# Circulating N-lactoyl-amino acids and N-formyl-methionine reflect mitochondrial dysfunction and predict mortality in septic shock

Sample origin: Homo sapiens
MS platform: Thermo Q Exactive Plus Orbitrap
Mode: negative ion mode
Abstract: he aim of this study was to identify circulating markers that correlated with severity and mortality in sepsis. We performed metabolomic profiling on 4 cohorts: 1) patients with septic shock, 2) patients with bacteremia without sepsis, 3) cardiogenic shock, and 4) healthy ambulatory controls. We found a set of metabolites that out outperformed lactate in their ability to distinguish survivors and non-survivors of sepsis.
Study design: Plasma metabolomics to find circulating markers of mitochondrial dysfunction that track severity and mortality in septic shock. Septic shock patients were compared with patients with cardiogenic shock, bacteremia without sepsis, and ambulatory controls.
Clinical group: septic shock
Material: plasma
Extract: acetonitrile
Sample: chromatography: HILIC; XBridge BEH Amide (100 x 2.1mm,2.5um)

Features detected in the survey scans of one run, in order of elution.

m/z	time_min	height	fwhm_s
302.948	7.34	6.5e4	64
196.984	7.34	5.6e4	69
144.976	7.34	4.5e4	76
180.952	7.34	3.7e4	74
368.920	7.34	3.1e4	63
246.981	7.36	3.4e5	68
263.013	7.36	1.6e5	68
410.988	7.36	6.8e4	64
182.989	7.36	5.6e4	71
270.943	7.36	4.5e4	65
384.951	7.36	4.5e4	61
204.913	7.36	3.4e4	68
141.013	7.38	4.1e4	46
158.970	7.38	3.1e4	96
100.986	7.40	2.7e5	255
193.035	7.40	1.3e5	93
281.108	7.40	3.6e4	46
182.032	7.42	2.7e5	231
345.016	7.42	1.2e5	61
286.974	7.42	1.1e5	64
116.973	7.42	8.5e4	65
368.976	7.42	6.1e4	60
387.027	7.42	5.0e4	65
427.019	7.42	3.3e4	60
434.949	7.42	3.2e4	49
204.971	7.45	1.8e5	69
360.990	7.45	4.1e4	58
181.010	7.47	5.8e5	75
305.023	7.47	1.2e5	70
220.945	7.47	1.1e5	68
278.987	7.47	3.8e4	63
101.981	7.47	3.1e4	73
223.020	7.49	1.6e5	75
215.033	7.49	6.4e4	66
352.946	7.49	3.9e4	60
221.053	7.51	3.5e4	69
450.979	7.56	3.2e4	58
201.136	7.58	2.1e5	13
139.026	7.58	4.1e4	115
262.955	7.62	1.3e5	69
446.965	7.71	3.7e4	52
143.992	7.73	3.6e4	58
282.958	7.78	1.9e5	51
298.932	7.78	8.1e4	48
183.016	7.78	5.1e4	120
260.976	7.80	1.6e5	50
380.935	7.80	5.4e4	51
200.955	7.80	4.0e4	51
364.961	7.84	9.4e4	51
187.120	7.99	3.9e5	13
269.123	7.99	6.8e4	10
213.086	8.01	1.3e5	9
397.048	8.01	3.4e4	9
375.067	8.04	9.0e4	12
419.114	8.04	8.5e4	11
359.093	8.04	6.6e4	10
171.075	8.04	4.5e4	25
391.041	8.04	3.2e4	18
441.096	8.04	3.2e4	7
255.108	8.06	8.8e5	14
195.086	8.06	3.0e5	12
277.090	8.06	1.7e5	14
337.111	8.06	1.7e5	14
305.048	8.06	1.4e5	26
327.177	8.06	7.6e4	9
311.146	8.06	3.5e4	9
369.198	8.08	3.1e5	10
293.064	8.08	2.2e5	17
271.082	8.08	1.4e5	16
174.102	8.08	9.7e4	13
451.201	8.08	8.7e4	11
178.060	8.08	6.7e4	12
117.056	8.08	5.9e4	515
231.063	8.08	5.6e4	16
521.328	8.08	4.5e4	9
467.175	8.08	4.1e4	11
533.204	8.08	3.5e4	12
385.173	8.08	3.4e4	9
353.085	8.08	3.1e4	16
347.216	8.10	1.0e5	11
156.078	8.10	9.4e4	13
145.091	8.10	8.4e4	13
131.046	8.10	6.6e4	30
132.080	8.10	3.5e4	17
309.037	8.10	3.3e4	16
258.082	8.12	7.8e4	12
126.031	8.12	4.4e4	503
489.157	8.12	3.2e4	11
341.192	8.14	2.9e5	11
91.030	8.14	1.8e5	51
423.195	8.14	8.3e4	10
189.125	8.14	6.1e4	10
361.111	8.14	5.4e4	15
296.038	8.14	4.6e4	56
203.068	8.14	4.1e4	105
173.094	8.14	4.0e4	15
104.036	8.14	3.3e4	96
159.114	8.16	4.1e5	10
293.176	8.16	1.7e5	236
325.162	8.16	1.7e5	15
313.090	8.16	1.4e5	15
230.076	8.16	1.3e5	15
146.966	8.16	1.3e5	72
331.182	8.16	8.8e4	13
299.170	8.16	7.6e4	22
349.097	8.16	4.6e4	20
461.151	8.16	4.2e4	12
195.042	8.16	3.8e4	40
343.100	8.16	3.6e4	13
398.124	8.16	3.4e4	27
505.199	8.16	3.1e4	13
227.102	8.18	3.3e5	27
313.186	8.18	2.9e5	13
185.091	8.18	2.9e5	16
267.094	8.18	1.2e5	20
229.081	8.18	7.2e4	18
331.100	8.18	7.0e4	13
243.075	8.18	5.5e4	14
241.087	8.18	4.1e4	15
391.108	8.18	3.9e4	21
145.040	8.20	1.1e5	13
128.035	8.20	8.2e4	523
203.057	8.20	5.1e4	21
163.025	8.20	4.2e4	174
145.117	8.20	3.5e4	15
115.921	8.22	4.1e4	21
294.179	8.22	3.3e4	136
283.068	8.22	3.3e4	13
143.082	8.22	3.1e4	15
265.057	8.24	2.1e5	20
118.051	8.24	4.9e4	30
397.041	8.24	4.3e4	19
145.158	8.24	4.1e4	10
251.042	8.24	3.2e4	36
167.021	8.26	1.1e5	161
347.060	8.26	6.7e4	22
309.105	8.26	5.9e4	19
433.026	8.26	3.1e4	145
228.105	8.28	3.5e4	25
161.093	8.32	3.4e4	22
153.031	8.34	3.1e4	413
411.043	8.43	3.8e4	240
278.001	8.53	4.7e4	56
173.130	8.56	3.2e4	12
118.952	8.62	3.9e4	190
344.959	8.64	3.3e4	219
302.948	8.64	3.2e4	158
328.984	8.66	6.0e4	192
286.974	8.69	3.9e4	179
78.959	8.71	4.4e5	360
191.011	8.71	3.1e4	25
91.030	8.90	1.8e5	65
343.004	8.97	7.4e4	53
344.013	8.97	5.5e4	40
710.979	8.97	4.6e4	38
191.027	8.97	3.5e4	83
191.108	8.97	3.4e4	23
344.207	8.97	3.3e4	16
174.041	8.99	8.0e4	138
508.001	8.99	7.5e4	58
190.036	9.01	2.0e5	79
461.965	9.01	6.2e4	64
191.011	9.01	5.1e4	23
205.035	9.01	4.7e4	86
135.045	9.01	3.4e4	522
688.997	9.01	3.2e4	47
342.000	9.03	6.9e5	55
300.005	9.03	4.1e4	55
299.025	9.03	3.8e4	66
590.005	9.03	3.5e4	57
567.939	9.03	3.1e4	65
116.929	9.05	7.4e5	74
192.023	9.05	4.5e5	82
273.891	9.05	6.0e4	55
294.994	9.05	5.5e4	51
344.023	9.05	3.1e4	52
343.978	9.12	6.7e4	43
543.968	9.12	3.6e4	79
346.000	9.14	2.1e5	56
425.998	9.14	1.6e5	68
463.954	9.14	1.1e5	66
485.936	9.14	5.4e4	66
465.991	9.14	4.9e4	58
157.087	9.14	4.3e4	505
111.009	9.16	4.8e5	85
191.011	9.21	4.9e4	60
193.024	9.27	9.3e4	78
191.029	9.29	4.7e4	82
112.040	9.31	6.4e4	308
200.986	9.34	1.6e5	135
583.913	9.36	3.0e4	69
116.929	9.38	7.2e5	9
255.881	9.38	3.2e4	66
171.103	9.53	3.2e4	518
282.958	9.88	1.5e5	257
191.017	10.08	6.3e4	17
364.961	10.14	7.6e4	258
118.918	10.30	3.6e4	121
298.932	10.32	9.7e4	242
345.015	10.54	6.2e4	243
